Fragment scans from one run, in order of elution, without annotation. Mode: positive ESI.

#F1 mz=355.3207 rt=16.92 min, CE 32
| m/z | rel. int. |
|---|---|
| 73.0465 | 656 |
| 80.9475 | 999 |
| 82.9444 | 436 |
| 86.0964 | 811 |
| 90.9777 | 281 |
| 91.0571 | 496 |
| 105.8522 | 277 |
| 165.0892 | 475 |
| 285.0109 | 960 |
| 302.7643 | 351 |
| 302.8428 | 325 |
| 324.1451 | 318 |

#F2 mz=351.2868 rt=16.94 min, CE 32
| m/z | rel. int. |
|---|---|
| 51.9405 | 71 |
| 67.9354 | 118 |
| 80.9479 | 175 |
| 84.9381 | 108 |
| 102.9481 | 60 |
| 139.0170 | 82 |
| 184.8629 | 71 |
| 200.8572 | 82 |
| 201.8658 | 167 |
| 202.8734 | 806 |
| 203.8781 | 164 |
| 216.8905 | 95 |
| 218.8679 | 709 |
| 219.8712 | 151 |
| 220.8842 | 683 |
| 221.8861 | 95 |
| 230.8698 | 106 |
| 234.9008 | 99 |
| 258.8637 | 129 |
| 272.9825 | 85 |
| 274.9799 | 201 |
| 286.9301 | 88 |
| 304.9418 | 761 |
| 305.9481 | 125 |
| 322.9559 | 999 |
| 323.9532 | 134 |
| 336.9709 | 81 |
| 340.9626 | 94 |

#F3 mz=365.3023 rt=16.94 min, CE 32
| m/z | rel. int. |
|---|---|
| 80.9478 | 124 |
| 90.9766 | 41 |
| 138.0541 | 46 |
| 200.8582 | 69 |
| 201.8646 | 39 |
| 202.8741 | 296 |
| 203.8764 | 82 |
| 216.8883 | 36 |
| 218.8678 | 663 |
| 219.8696 | 96 |
| 220.8840 | 249 |
| 221.8842 | 38 |
| 230.8685 | 52 |
| 232.8836 | 35 |
| 234.9003 | 31 |
| 256.8814 | 29 |
| 279.0637 | 33 |
| 318.9184 | 197 |
| 336.9311 | 999 |
| 337.9321 | 191 |
| 365.3026 | 922 |

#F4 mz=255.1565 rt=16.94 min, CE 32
| m/z | rel. int. |
|---|---|
| 76.9332 | 300 |
| 80.9480 | 999 |
| 84.9599 | 186 |
| 87.0809 | 538 |
| 98.9846 | 185 |
| 146.0873 | 162 |
| 196.9573 | 370 |
| 209.0168 | 165 |
| 211.0299 | 145 |
| 212.8817 | 352 |
| 216.8908 | 229 |
| 223.0949 | 383 |
| 223.1368 | 192 |
| 227.0232 | 217 |
| 241.0385 | 509 |

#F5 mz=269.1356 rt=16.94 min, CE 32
| m/z | rel. int. |
|---|---|
| 76.9333 | 81 |
| 80.9479 | 277 |
| 82.9450 | 121 |
| 90.9503 | 60 |
| 93.9362 | 60 |
| 94.9444 | 100 |
| 106.9435 | 489 |
| 108.9593 | 999 |
| 118.9434 | 59 |
| 120.9602 | 172 |
| 122.9748 | 133 |
| 126.9698 | 69 |
| 159.0147 | 50 |
| 171.0880 | 59 |
| 198.8828 | 167 |
| 199.8906 | 130 |
| 200.8964 | 386 |
| 210.9731 | 73 |
| 214.9114 | 171 |
| 216.8914 | 150 |
| 217.8990 | 65 |
| 222.9525 | 648 |
| 223.0011 | 75 |
| 236.9698 | 139 |
| 237.0708 | 61 |
| 240.9620 | 559 |
| 254.9836 | 143 |
| 269.1337 | 536 |

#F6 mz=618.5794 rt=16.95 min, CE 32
| m/z | rel. int. |
|---|---|
| 80.9480 | 18 |
| 302.7861 | 19 |
| 618.5855 | 999 |

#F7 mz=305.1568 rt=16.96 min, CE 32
| m/z | rel. int. |
|---|---|
| 51.9403 | 51 |
| 67.9348 | 83 |
| 68.9423 | 12 |
| 84.9372 | 25 |
| 90.9764 | 14 |
| 102.9481 | 18 |
| 184.8631 | 11 |
| 185.8700 | 13 |
| 201.8653 | 87 |
| 202.8732 | 215 |
| 203.8801 | 75 |
| 216.8906 | 33 |
| 217.8595 | 25 |
| 218.8682 | 270 |
| 219.8741 | 94 |
| 220.8839 | 345 |
| 221.8840 | 36 |
| 230.8678 | 34 |
| 232.8829 | 18 |
| 234.8988 | 61 |
| 242.9053 | 44 |
| 259.8419 | 12 |
| 272.9501 | 13 |
| 276.8543 | 21 |
| 277.8535 | 30 |
| 290.9626 | 99 |
| 291.9643 | 11 |
| 305.1579 | 999 |

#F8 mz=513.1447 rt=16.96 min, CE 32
| m/z | rel. int. |
|---|---|
| 57.0126 | 43 |
| 57.0184 | 33 |
| 80.9475 | 64 |
| 99.0341 | 24 |
| 513.1428 | 999 |

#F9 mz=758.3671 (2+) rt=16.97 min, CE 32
| m/z | rel. int. |
|---|---|
| 184.0734 | 570 |
| 291.8034 | 113 |
| 299.0615 | 108 |
| 307.8002 | 96 |
| 374.7260 | 93 |
| 405.8745 | 176 |
| 423.8874 | 80 |
| 435.9221 | 160 |
| 437.9199 | 128 |
| 439.9125 | 348 |
| 453.9300 | 137 |
| 556.8818 | 82 |
| 564.8474 | 110 |
| 582.8846 | 85 |
| 584.9066 | 98 |
| 594.8947 | 223 |
| 596.8954 | 348 |
| 598.8907 | 999 |
| 599.8967 | 290 |
| 612.9051 | 383 |
| 613.8915 | 78 |
| 743.8766 | 85 |
| 755.8669 | 114 |
| 771.8759 | 100 |
| 916.8440 | 258 |
| 917.8318 | 122 |
| 918.8393 | 92 |
| 1492.0677 | 85 |

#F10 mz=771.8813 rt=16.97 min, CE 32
| m/z | rel. int. |
|---|---|
| 80.9478 | 879 |
| 184.0712 | 999 |
| 429.0282 | 826 |
| 459.8610 | 733 |
| 479.6948 | 824 |

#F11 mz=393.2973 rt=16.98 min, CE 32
| m/z | rel. int. |
|---|---|
| 64.9776 | 7 |
| 80.9480 | 16 |
| 149.0260 | 9 |
| 201.0236 | 10 |
| 281.1730 | 17 |
| 349.4228 | 10 |
| 393.3007 | 999 |

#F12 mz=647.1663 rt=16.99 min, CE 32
| m/z | rel. int. |
|---|---|
| 71.9021 | 29 |
| 80.9478 | 21 |
| 90.0493 | 11 |
| 264.2685 | 61 |
| 279.2332 | 22 |
| 282.2732 | 14 |
| 647.1669 | 999 |

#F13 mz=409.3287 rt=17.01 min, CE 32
| m/z | rel. int. |
|---|---|
| 113.9598 | 15 |
| 162.9885 | 21 |
| 174.9875 | 18 |
| 177.0049 | 19 |
| 178.9854 | 30 |
| 192.9996 | 21 |
| 345.1972 | 41 |
| 363.2088 | 58 |
| 371.6867 | 17 |
| 381.2125 | 19 |
| 409.3319 | 999 |

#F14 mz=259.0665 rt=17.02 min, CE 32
| m/z | rel. int. |
|---|---|
| 51.9403 | 20 |
| 57.0701 | 40 |
| 67.9352 | 46 |
| 80.9481 | 40 |
| 82.9452 | 46 |
| 153.0037 | 22 |
| 167.0188 | 89 |
| 170.1185 | 28 |
| 183.0162 | 54 |
| 185.0295 | 304 |
| 197.0295 | 134 |
| 201.0249 | 85 |
| 201.8667 | 63 |
| 203.1076 | 76 |
| 203.8814 | 40 |
| 212.9809 | 23 |
| 213.0274 | 39 |
| 215.0404 | 999 |
| 218.8678 | 109 |
| 219.8757 | 129 |
| 227.0492 | 80 |
| 231.0375 | 51 |
| 245.0509 | 950 |

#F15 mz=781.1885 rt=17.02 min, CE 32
| m/z | rel. int. |
|---|---|
| 56.9523 | 399 |
| 91.0457 | 392 |
| 118.1223 | 832 |
| 184.1427 | 365 |
| 504.7725 | 389 |
| 576.8938 | 398 |
| 781.1798 | 999 |

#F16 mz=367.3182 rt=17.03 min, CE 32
| m/z | rel. int. |
|---|---|
| 80.9471 | 46 |
| 82.9454 | 33 |
| 95.0863 | 19 |
| 113.9574 | 25 |
| 220.8649 | 38 |
| 244.9023 | 21 |
| 320.9204 | 23 |
| 335.1739 | 45 |
| 338.9323 | 62 |
| 353.1823 | 25 |
| 367.3175 | 999 |

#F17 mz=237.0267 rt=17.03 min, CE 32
| m/z | rel. int. |
|---|---|
| 71.0487 | 121 |
| 73.0472 | 177 |
| 77.9407 | 47 |
| 80.9475 | 51 |
| 82.9449 | 139 |
| 91.0567 | 50 |
| 93.9350 | 81 |
| 94.9427 | 58 |
| 106.9433 | 279 |
| 107.0513 | 96 |
| 108.9593 | 594 |
| 120.9581 | 68 |
| 122.9739 | 54 |
| 148.9733 | 60 |
| 150.9888 | 108 |
| 160.9757 | 54 |
| 161.0099 | 67 |
| 177.0061 | 49 |
| 189.0043 | 56 |
| 191.0238 | 134 |
| 205.0022 | 56 |
| 207.0284 | 81 |
| 207.0677 | 199 |
| 209.0297 | 99 |
| 222.9517 | 97 |
| 223.0198 | 55 |
| 223.0633 | 999 |
| 225.0784 | 86 |

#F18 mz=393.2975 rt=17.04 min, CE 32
| m/z | rel. int. |
|---|---|
| 80.9483 | 26 |
| 89.0381 | 13 |
| 136.9379 | 12 |
| 281.1735 | 18 |
| 302.7704 | 18 |
| 334.7892 | 13 |
| 393.3018 | 999 |

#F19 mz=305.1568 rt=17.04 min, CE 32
| m/z | rel. int. |
|---|---|
| 51.9404 | 37 |
| 67.9349 | 71 |
| 68.9427 | 11 |
| 84.9373 | 24 |
| 102.9478 | 18 |
| 184.8636 | 15 |
| 201.8657 | 86 |
| 202.8732 | 207 |
| 203.8793 | 67 |
| 216.8905 | 30 |
| 217.8600 | 19 |
| 218.8681 | 276 |
| 219.8743 | 91 |
| 220.8837 | 320 |
| 221.8843 | 31 |
| 230.8644 | 26 |
| 232.8852 | 19 |
| 234.9002 | 47 |
| 242.9044 | 44 |
| 248.8776 | 14 |
| 258.8415 | 11 |
| 259.8390 | 18 |
| 272.9522 | 13 |
| 276.8535 | 18 |
| 277.8526 | 26 |
| 290.9614 | 90 |
| 291.9613 | 12 |
| 305.1581 | 999 |

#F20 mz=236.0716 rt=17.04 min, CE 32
| m/z | rel. int. |
|---|---|
| 51.9403 | 202 |
| 75.9355 | 111 |
| 80.9480 | 183 |
| 82.9452 | 135 |
| 83.9294 | 323 |
| 86.0964 | 90 |
| 89.9511 | 117 |
| 101.9404 | 122 |
| 105.0337 | 144 |
| 106.9439 | 125 |
| 106.9636 | 171 |
| 107.9619 | 999 |
| 108.9591 | 299 |
| 117.9338 | 82 |
| 119.9510 | 270 |
| 121.9766 | 108 |
| 125.9716 | 311 |
| 127.9674 | 149 |
| 130.9430 | 292 |
| 174.0062 | 736 |
| 175.9969 | 297 |
| 176.0224 | 363 |
| 189.9570 | 195 |
| 193.9969 | 145 |
| 207.9673 | 321 |
| 208.0432 | 102 |
| 221.9521 | 137 |

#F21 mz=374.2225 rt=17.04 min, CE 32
| m/z | rel. int. |
|---|---|
| 80.9482 | 150 |
| 90.9771 | 191 |
| 129.9837 | 96 |
| 131.0009 | 63 |
| 135.9564 | 74 |
| 154.0202 | 60 |
| 155.9630 | 178 |
| 158.9629 | 61 |
| 161.9708 | 72 |
| 168.0364 | 124 |
| 169.9775 | 84 |
| 171.9948 | 207 |
| 175.9905 | 201 |
| 182.0515 | 78 |
| 186.0092 | 153 |
| 189.0040 | 66 |
| 190.0041 | 336 |
| 200.0257 | 124 |
| 204.0212 | 96 |
| 226.0395 | 64 |
| 240.0580 | 107 |
| 254.0732 | 92 |
| 336.1478 | 99 |
| 338.1635 | 213 |
| 340.1821 | 210 |
| 342.1974 | 745 |
| 359.9022 | 61 |
| 360.2071 | 999 |

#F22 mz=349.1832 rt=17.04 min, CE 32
| m/z | rel. int. |
|---|---|
| 55.0015 | 10 |
| 77.0632 | 8 |
| 139.0157 | 22 |
| 200.8784 | 27 |
| 216.8722 | 17 |
| 218.8884 | 34 |
| 232.9043 | 8 |
| 232.9544 | 9 |
| 241.9117 | 10 |
| 272.9819 | 74 |
| 302.9426 | 25 |
| 320.9555 | 38 |
| 349.1826 | 999 |

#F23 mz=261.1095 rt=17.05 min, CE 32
| m/z | rel. int. |
|---|---|
| 67.9349 | 178 |
| 187.0262 | 217 |
| 202.8693 | 385 |
| 217.0390 | 484 |
| 218.8685 | 387 |
| 220.8796 | 999 |
| 247.0492 | 461 |

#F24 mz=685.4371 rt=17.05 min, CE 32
| m/z | rel. int. |
|---|---|
| 80.9485 | 15 |
| 113.9680 | 11 |
| 302.8013 | 18 |
| 321.3063 | 11 |
| 399.8673 | 10 |
| 670.4001 | 12 |
| 685.4343 | 999 |

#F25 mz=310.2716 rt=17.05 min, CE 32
| m/z | rel. int. |
|---|---|
| 72.9373 | 102 |
| 149.9864 | 130 |
| 191.8763 | 86 |
| 207.8723 | 46 |
| 208.8814 | 61 |
| 209.8843 | 138 |
| 210.8825 | 51 |
| 225.0389 | 53 |
| 225.8832 | 40 |
| 263.9775 | 57 |
| 266.0949 | 48 |
| 281.8463 | 57 |
| 310.2717 | 999 |

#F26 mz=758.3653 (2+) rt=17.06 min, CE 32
| m/z | rel. int. |
|---|---|
| 184.0737 | 999 |
| 299.0601 | 59 |
| 302.8040 | 62 |
| 374.7253 | 56 |
| 397.9046 | 75 |
| 405.8715 | 121 |
| 435.9203 | 107 |
| 437.9155 | 67 |
| 439.9191 | 286 |
| 440.9128 | 67 |
| 453.9286 | 82 |
| 582.9130 | 62 |
| 585.8959 | 64 |
| 594.8995 | 83 |
| 595.9017 | 100 |
| 596.8987 | 260 |
| 597.8958 | 58 |
| 598.8923 | 658 |
| 599.8938 | 275 |
| 600.8814 | 68 |
| 612.8965 | 118 |
| 613.8988 | 120 |
| 759.8766 | 70 |
| 772.8477 | 56 |
| 917.8191 | 147 |
| 918.8552 | 99 |
| 1493.0190 | 265 |
| 1494.0078 | 217 |

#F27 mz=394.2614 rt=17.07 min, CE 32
| m/z | rel. int. |
|---|---|
| 153.0209 | 103 |
| 155.9956 | 289 |
| 157.0164 | 100 |
| 158.0112 | 529 |
| 162.0059 | 90 |
| 167.0365 | 130 |
| 170.0112 | 799 |
| 172.0270 | 386 |
| 174.0060 | 904 |
| 176.0219 | 187 |
| 181.0523 | 193 |
| 184.0273 | 999 |
| 186.0428 | 213 |
| 188.0217 | 923 |
| 195.0676 | 176 |
| 198.0427 | 628 |
| 202.0370 | 398 |
| 209.0835 | 137 |
| 212.0581 | 272 |
| 216.0526 | 105 |
| 226.0729 | 182 |
| 240.0890 | 279 |
| 254.1053 | 283 |
| 268.1202 | 135 |
| 282.1355 | 198 |
| 296.1524 | 330 |
| 310.1670 | 157 |
| 394.2613 | 924 |

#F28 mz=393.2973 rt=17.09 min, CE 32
| m/z | rel. int. |
|---|---|
| 53.9822 | 324 |
| 79.0990 | 313 |
| 99.0629 | 787 |
| 174.0061 | 384 |
| 184.0267 | 473 |
| 188.0231 | 519 |
| 226.0664 | 416 |
| 269.1202 | 394 |
| 281.1719 | 999 |

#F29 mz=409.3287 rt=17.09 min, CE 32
| m/z | rel. int. |
|---|---|
| 195.8896 | 6 |
| 409.3293 | 999 |

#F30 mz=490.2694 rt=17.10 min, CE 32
| m/z | rel. int. |
|---|---|
| 57.0705 | 75 |
| 71.0858 | 52 |
| 80.9479 | 53 |
| 95.0853 | 48 |
| 117.9463 | 55 |
| 135.9572 | 164 |
| 147.9565 | 60 |
| 149.9724 | 173 |
| 150.9906 | 44 |
| 151.9876 | 245 |
| 166.9862 | 65 |
| 167.9828 | 450 |
| 177.9676 | 145 |
| 194.9803 | 131 |
| 195.9781 | 999 |
| 196.0196 | 43 |
| 368.2128 | 65 |
| 369.3361 | 533 |
| 370.2294 | 322 |
| 370.3408 | 144 |
| 378.1898 | 54 |
| 388.2377 | 449 |
| 396.2466 | 63 |
| 402.2561 | 80 |
| 406.2411 | 120 |
| 414.2557 | 84 |
| 444.2656 | 514 |
| 472.2592 | 73 |

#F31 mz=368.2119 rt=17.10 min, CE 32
| m/z | rel. int. |
|---|---|
| 80.9481 | 56 |
| 82.9456 | 73 |
| 129.9807 | 45 |
| 131.0946 | 67 |
| 147.9565 | 67 |
| 154.0193 | 53 |
| 155.9620 | 137 |
| 171.9943 | 124 |
| 175.9893 | 84 |
| 184.0737 | 197 |
| 186.0102 | 134 |
| 189.0073 | 59 |
| 190.0029 | 286 |
| 199.0242 | 48 |
| 200.0244 | 76 |
| 204.0204 | 87 |
| 226.0389 | 86 |
| 240.0586 | 70 |
| 254.0702 | 90 |
| 283.1782 | 145 |
| 309.2782 | 165 |
| 320.9607 | 60 |
| 342.7138 | 62 |
| 343.7135 | 90 |
| 362.1699 | 83 |
| 364.1852 | 61 |
| 366.2000 | 88 |
| 368.2088 | 999 |

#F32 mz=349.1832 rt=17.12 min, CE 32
| m/z | rel. int. |
|---|---|
| 80.9474 | 13 |
| 139.0161 | 18 |
| 200.8783 | 20 |
| 216.8735 | 26 |
| 218.8876 | 21 |
| 268.9890 | 10 |
| 272.9820 | 81 |
| 302.8283 | 9 |
| 302.9452 | 27 |
| 320.9586 | 46 |
| 349.1824 | 999 |

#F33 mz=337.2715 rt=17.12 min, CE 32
| m/z | rel. int. |
|---|---|
| 67.9355 | 107 |
| 80.9486 | 93 |
| 84.9390 | 74 |
| 190.8759 | 98 |
| 200.8816 | 102 |
| 201.8673 | 175 |
| 202.8734 | 702 |
| 203.8819 | 211 |
| 208.8846 | 91 |
| 216.8894 | 186 |
| 218.8673 | 999 |
| 219.8740 | 245 |
| 220.8839 | 754 |
| 221.8867 | 86 |
| 230.8699 | 135 |
| 234.9027 | 120 |
| 242.9083 | 145 |
| 258.8640 | 149 |
| 272.9562 | 125 |
| 276.8768 | 71 |
| 290.9633 | 679 |
| 291.9625 | 85 |
| 302.8214 | 59 |
| 308.8972 | 101 |
| 308.9785 | 639 |
| 309.9006 | 83 |
| 309.9754 | 76 |
| 320.9585 | 75 |

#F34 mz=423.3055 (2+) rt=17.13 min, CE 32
| m/z | rel. int. |
|---|---|
| 78.2482 | 248 |
| 80.9480 | 999 |
| 129.6798 | 272 |
| 184.0743 | 436 |
| 217.7756 | 237 |
| 328.5922 | 318 |
| 391.1923 | 580 |
| 414.8203 | 276 |

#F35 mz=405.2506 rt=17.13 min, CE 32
| m/z | rel. int. |
|---|---|
| 71.0854 | 365 |
| 80.9478 | 677 |
| 130.9994 | 715 |
| 149.0236 | 968 |
| 166.0903 | 415 |
| 173.0096 | 491 |
| 174.9896 | 559 |
| 268.8006 | 358 |
| 341.1978 | 999 |
| 359.2081 | 766 |
| 373.2062 | 469 |
| 377.2225 | 580 |

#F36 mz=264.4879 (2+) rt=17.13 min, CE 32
| m/z | rel. int. |
|---|---|
| 57.9353 | 133 |
| 72.9373 | 124 |
| 74.9375 | 251 |
| 80.9484 | 143 |
| 96.9383 | 102 |
| 99.0807 | 72 |
| 106.9600 | 100 |
| 135.9720 | 97 |
| 146.9758 | 183 |
| 193.8813 | 67 |
| 206.8686 | 143 |
| 208.8836 | 166 |
| 209.8802 | 180 |
| 210.8816 | 171 |
| 220.4442 | 172 |
| 224.8783 | 123 |
| 225.4553 | 67 |
| 227.4513 | 999 |
| 227.9518 | 269 |
| 229.4498 | 138 |
| 234.4592 | 486 |
| 234.9625 | 166 |
| 236.4571 | 498 |
| 236.9583 | 136 |
| 243.4659 | 188 |
| 249.8743 | 70 |
| 252.9331 | 69 |
| 289.9191 | 177 |

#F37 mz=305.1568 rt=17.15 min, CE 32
| m/z | rel. int. |
|---|---|
| 51.9404 | 36 |
| 67.9349 | 82 |
| 84.9376 | 19 |
| 90.9768 | 12 |
| 102.9481 | 17 |
| 184.8647 | 16 |
| 185.8701 | 13 |
| 201.8652 | 82 |
| 202.8736 | 193 |
| 203.8797 | 64 |
| 204.8821 | 14 |
| 216.8897 | 32 |
| 217.8615 | 21 |
| 218.8684 | 236 |
| 219.8746 | 95 |
| 220.8840 | 328 |
| 221.8830 | 37 |
| 230.8666 | 28 |
| 232.8835 | 20 |
| 234.8989 | 55 |
| 236.8783 | 13 |
| 242.9045 | 45 |
| 259.8442 | 12 |
| 272.9506 | 12 |
| 276.8555 | 18 |
| 277.8534 | 30 |
| 290.9629 | 89 |
| 305.1581 | 999 |

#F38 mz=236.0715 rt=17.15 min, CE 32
| m/z | rel. int. |
|---|---|
| 51.9404 | 150 |
| 75.9355 | 97 |
| 80.9482 | 227 |
| 82.9449 | 98 |
| 83.9301 | 218 |
| 90.9770 | 117 |
| 101.9392 | 150 |
| 105.0346 | 119 |
| 106.9436 | 132 |
| 106.9637 | 181 |
| 107.9614 | 999 |
| 108.9598 | 205 |
| 118.9429 | 130 |
| 119.9514 | 159 |
| 121.9781 | 100 |
| 125.9718 | 388 |
| 127.9681 | 141 |
| 130.9439 | 209 |
| 132.9595 | 92 |
| 144.9597 | 88 |
| 173.9743 | 118 |
| 174.0055 | 754 |
| 176.0282 | 494 |
| 188.0219 | 82 |
| 189.9581 | 201 |
| 207.9674 | 261 |
| 221.9527 | 157 |
| 222.0313 | 87 |

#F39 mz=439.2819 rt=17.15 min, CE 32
| m/z | rel. int. |
|---|---|
| 64.9621 | 16 |
| 80.9479 | 27 |
| 86.0960 | 31 |
| 171.0044 | 23 |
| 184.0731 | 97 |
| 231.1589 | 17 |
| 302.7812 | 38 |
| 306.7941 | 19 |
| 315.1519 | 58 |
| 364.9035 | 18 |
| 413.7961 | 20 |
| 422.8029 | 37 |
| 423.3041 | 68 |
| 423.8067 | 77 |
| 439.2776 | 999 |

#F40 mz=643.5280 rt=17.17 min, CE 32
| m/z | rel. int. |
|---|---|
| 138.0546 | 18 |
| 264.2729 | 18 |
| 341.3076 | 17 |
| 643.5349 | 999 |

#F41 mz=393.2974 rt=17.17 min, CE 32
| m/z | rel. int. |
|---|---|
| 90.9762 | 29 |
| 158.0186 | 25 |
| 279.0936 | 17 |
| 393.3025 | 999 |

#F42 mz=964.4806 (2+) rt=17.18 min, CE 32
| m/z | rel. int. |
|---|---|
| 226.0677 | 28 |
| 272.0739 | 25 |
| 314.0844 | 483 |
| 315.0865 | 39 |
| 388.1216 | 98 |
| 550.1743 | 37 |
| 712.2156 | 21 |
| 722.5510 | 35 |
| 730.2339 | 26 |
| 818.9246 | 999 |
| 819.4277 | 696 |
| 819.9290 | 211 |
| 884.6098 | 60 |
| 885.6096 | 24 |
| 942.4802 | 24 |
| 942.9730 | 21 |
| 964.4729 | 207 |
| 1087.6929 | 33 |
| 1249.7412 | 129 |
| 1250.7322 | 68 |
| 1614.8347 | 433 |
| 1615.8469 | 316 |
| 1616.8477 | 103 |

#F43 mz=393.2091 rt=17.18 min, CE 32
| m/z | rel. int. |
|---|---|
| 71.0858 | 15 |
| 80.9475 | 16 |
| 149.0612 | 14 |
| 150.0296 | 15 |
| 266.9631 | 23 |
| 273.7430 | 13 |
| 393.2069 | 999 |

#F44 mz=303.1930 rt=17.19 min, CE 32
| m/z | rel. int. |
|---|---|
| 67.9347 | 158 |
| 80.9479 | 309 |
| 90.9766 | 159 |
| 185.8780 | 169 |
| 186.8846 | 162 |
| 199.8732 | 176 |
| 200.8781 | 585 |
| 201.8857 | 206 |
| 202.8861 | 147 |
| 216.8708 | 643 |
| 217.8835 | 242 |
| 218.8902 | 826 |
| 226.8785 | 139 |
| 230.8795 | 280 |
| 232.8928 | 277 |
| 240.9094 | 137 |
| 244.8898 | 788 |
| 245.8909 | 162 |
| 247.8602 | 199 |
| 256.8923 | 385 |
| 257.8419 | 270 |
| 260.8853 | 177 |
| 271.0415 | 138 |
| 271.1535 | 204 |
| 274.8455 | 260 |
| 274.9063 | 999 |
| 275.8531 | 454 |
| 275.9122 | 141 |

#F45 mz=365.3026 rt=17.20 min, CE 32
| m/z | rel. int. |
|---|---|
| 80.9480 | 83 |
| 82.9451 | 29 |
| 86.0961 | 29 |
| 90.9769 | 40 |
| 126.0549 | 39 |
| 138.0552 | 245 |
| 168.0676 | 109 |
| 184.0734 | 180 |
| 184.8632 | 47 |
| 200.8575 | 61 |
| 202.8729 | 317 |
| 203.0549 | 29 |
| 203.8747 | 55 |
| 204.0893 | 28 |
| 216.8911 | 41 |
| 218.8683 | 537 |
| 219.8690 | 85 |
| 220.8844 | 262 |
| 221.8852 | 38 |
| 230.8678 | 42 |
| 300.9141 | 42 |
| 318.9189 | 229 |
| 319.9164 | 51 |
| 336.9317 | 999 |
| 337.9299 | 172 |
| 350.9456 | 40 |
| 356.7226 | 95 |
| 365.3030 | 390 |

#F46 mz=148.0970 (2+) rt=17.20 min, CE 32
| m/z | rel. int. |
|---|---|
| 55.0182 | 36 |
| 65.0388 | 69 |
| 84.9596 | 176 |
| 86.0963 | 104 |
| 88.0756 | 31 |
| 93.0331 | 62 |
| 98.0364 | 35 |
| 102.0910 | 78 |
| 104.9482 | 120 |
| 106.9640 | 139 |
| 116.0705 | 38 |
| 118.9631 | 34 |
| 121.0279 | 999 |
| 130.0869 | 51 |
| 131.0948 | 34 |
| 133.9751 | 76 |
| 134.9583 | 221 |
| 163.0399 | 37 |
| 253.2669 | 34 |

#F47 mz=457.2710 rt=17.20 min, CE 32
| m/z | rel. int. |
|---|---|
| 80.9482 | 92 |
| 173.0432 | 108 |
| 269.2164 | 76 |
| 299.1826 | 154 |
| 425.3240 | 314 |
| 457.2664 | 999 |

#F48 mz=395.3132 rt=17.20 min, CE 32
| m/z | rel. int. |
|---|---|
| 63.9339 | 14 |
| 105.0328 | 28 |
| 143.0038 | 16 |
| 218.8704 | 27 |
| 269.9611 | 15 |
| 363.1917 | 20 |
| 363.2882 | 110 |
| 395.3148 | 999 |

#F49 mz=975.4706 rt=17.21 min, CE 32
| m/z | rel. int. |
|---|---|
| 86.0966 | 56 |
| 104.0087 | 97 |
| 132.9873 | 259 |
| 172.0360 | 47 |
| 226.0691 | 116 |
| 253.2940 | 42 |
| 336.0670 | 999 |
| 337.0669 | 76 |
| 388.1234 | 158 |
| 646.4691 | 54 |
| 655.6252 | 62 |
| 779.6215 | 78 |
| 838.6793 | 112 |
| 975.4583 | 987 |

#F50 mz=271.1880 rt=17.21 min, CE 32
| m/z | rel. int. |
|---|---|
| 51.9405 | 76 |
| 80.9478 | 129 |
| 108.9413 | 100 |
| 110.9565 | 340 |
| 198.8823 | 213 |
| 199.8856 | 178 |
| 200.8976 | 391 |
| 201.8893 | 185 |
| 214.9134 | 395 |
| 216.8792 | 432 |
| 217.8850 | 161 |
| 218.8917 | 543 |
| 224.9495 | 391 |
| 228.9310 | 90 |
| 238.9660 | 126 |
| 242.9610 | 231 |
| 256.9779 | 91 |
| 257.0405 | 114 |
| 271.1870 | 999 |

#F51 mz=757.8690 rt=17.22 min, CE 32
| m/z | rel. int. |
|---|---|
| 117.8450 | 336 |
| 117.8651 | 332 |
| 184.0731 | 999 |
| 598.8859 | 548 |

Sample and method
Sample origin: Homo sapiens
Mass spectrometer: Thermo Q Exactive HF-X Orbitrap
Clinical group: normal semen quality
Birth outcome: Not-live birth
Material: seminal plasma
This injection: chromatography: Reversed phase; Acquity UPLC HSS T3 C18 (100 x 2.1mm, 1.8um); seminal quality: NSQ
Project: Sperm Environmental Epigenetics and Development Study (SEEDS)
